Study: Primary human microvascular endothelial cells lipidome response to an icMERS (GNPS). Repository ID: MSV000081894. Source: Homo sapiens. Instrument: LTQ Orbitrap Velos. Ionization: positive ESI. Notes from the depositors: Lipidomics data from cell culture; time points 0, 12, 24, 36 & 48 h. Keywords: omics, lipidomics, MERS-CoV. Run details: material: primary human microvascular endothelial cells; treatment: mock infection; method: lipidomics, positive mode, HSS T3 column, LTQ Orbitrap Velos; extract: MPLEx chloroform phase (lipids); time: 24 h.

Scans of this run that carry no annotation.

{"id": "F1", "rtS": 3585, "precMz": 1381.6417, "msms": [[814.778, 100], [1178.152, 59], [1016.020, 59], [798.216, 35], [798.934, 34], [1016.995, 31], [1014.996, 28], [813.945, 22], [815.888, 22], [731.417, 21], [1179.137, 19], [796.893, 17], [730.495, 16], [841.833, 13], [843.824, 13], [750.868, 13], [509.557, 12], [672.113, 12], [1110.103, 12], [1364.282, 11], [794.636, 11], [711.233, 9]]}

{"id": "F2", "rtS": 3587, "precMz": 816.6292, "msms": [[631.603, 100], [184.066, 55], [185.073, 16], [186.087, 8], [432.351, 7], [773.561, 4], [798.845, 4]]}

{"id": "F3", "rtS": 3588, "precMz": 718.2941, "msms": [[577.575, 100], [184.035, 43], [379.288, 20], [699.662, 17], [378.334, 16], [700.721, 12], [393.325, 8], [365.271, 7], [340.301, 7], [364.252, 5], [380.271, 5], [339.320, 4], [404.397, 3], [392.317, 3], [405.452, 3], [658.789, 3], [394.350, 3], [701.643, 2]]}

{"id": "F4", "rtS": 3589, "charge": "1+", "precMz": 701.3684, "msms": [[684.350, 100], [325.371, 53], [683.738, 45], [324.289, 35], [641.840, 19], [683.035, 17], [341.956, 17], [323.387, 14], [643.537, 10], [326.406, 8], [342.896, 8], [584.660, 8], [627.718, 7], [571.593, 6], [344.024, 6], [665.634, 5], [645.638, 5], [327.325, 5], [644.446, 5], [660.162, 4], [575.551, 4], [640.718, 4]]}

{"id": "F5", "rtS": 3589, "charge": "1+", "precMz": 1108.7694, "msms": [[227.201, 100], [255.232, 58], [283.263, 19], [264.269, 8], [551.321, 4], [975.996, 4], [1011.898, 4], [623.619, 4], [999.955, 4], [175.967, 4], [550.762, 4], [587.572, 4], [546.832, 3], [325.313, 3], [667.148, 3], [270.889, 3], [428.119, 3], [956.180, 3], [1077.132, 3], [223.023, 3]]}

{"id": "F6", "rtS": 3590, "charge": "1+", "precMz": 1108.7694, "msms": [[1090.823, 100], [604.637, 59], [928.741, 19], [946.783, 13], [766.704, 9], [622.680, 9], [586.494, 5], [255.240, 5], [784.911, 3], [264.272, 2]]}

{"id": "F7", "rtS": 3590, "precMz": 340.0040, "msms": [[130.991, 100], [276.043, 67], [340.005, 62], [196.983, 12], [91.008, 8], [230.021, 7], [121.019, 6], [105.024, 5], [218.985, 5], [263.011, 4], [104.017, 3], [309.994, 3], [118.991, 3], [124.023, 2], [107.054, 2], [248.012, 2], [216.991, 2]]}

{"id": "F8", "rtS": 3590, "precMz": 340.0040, "msms": [[276.139, 100], [265.333, 28], [263.021, 23], [322.342, 21], [219.157, 16], [104.089, 15], [247.181, 9], [266.310, 9], [97.118, 7], [124.147, 7], [235.146, 5], [270.234, 5], [311.673, 4], [284.292, 4], [131.030, 4], [281.158, 4], [216.245, 3], [191.051, 3], [111.144, 3], [197.214, 3], [282.020, 2], [254.036, 2]]}

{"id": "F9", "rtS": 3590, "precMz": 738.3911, "msms": [[266.284, 100], [267.287, 83], [311.295, 36], [294.316, 22], [295.318, 16], [361.274, 13], [695.507, 12], [184.073, 8], [615.958, 6], [125.893, 6], [734.214, 6], [558.367, 6], [358.042, 6], [542.575, 6], [411.318, 6], [357.786, 5], [165.877, 5], [268.073, 5], [230.166, 5], [307.167, 5]]}

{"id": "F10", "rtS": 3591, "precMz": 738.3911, "msms": [[378.331, 100], [695.676, 52], [720.615, 50], [482.514, 36], [361.344, 34], [295.337, 32], [719.732, 30], [294.333, 26], [703.653, 24], [665.585, 24], [664.462, 24], [551.604, 21], [268.264, 19], [663.615, 18], [597.531, 17], [675.869, 17], [184.168, 16], [368.447, 16], [438.488, 16], [227.248, 16], [651.657, 15], [721.709, 14]]}

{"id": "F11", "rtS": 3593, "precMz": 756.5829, "msms": [[615.613, 100], [365.272, 83], [364.330, 68], [393.307, 52], [392.322, 49], [366.251, 36], [738.665, 32], [391.367, 20], [394.305, 12], [737.705, 7], [266.304, 4], [697.588, 3], [267.273, 3]]}

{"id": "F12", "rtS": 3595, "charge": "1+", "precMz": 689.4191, "msms": [[633.499, 100], [671.719, 61], [670.808, 16], [632.572, 12], [672.682, 12], [653.670, 10], [577.479, 8], [631.760, 7], [629.820, 7], [615.709, 5], [559.659, 4], [634.148, 4], [643.799, 4], [630.758, 4], [557.654, 3], [545.668, 3], [576.372, 3], [405.382, 3], [421.234, 3], [547.654, 3], [563.443, 3], [251.244, 3]]}
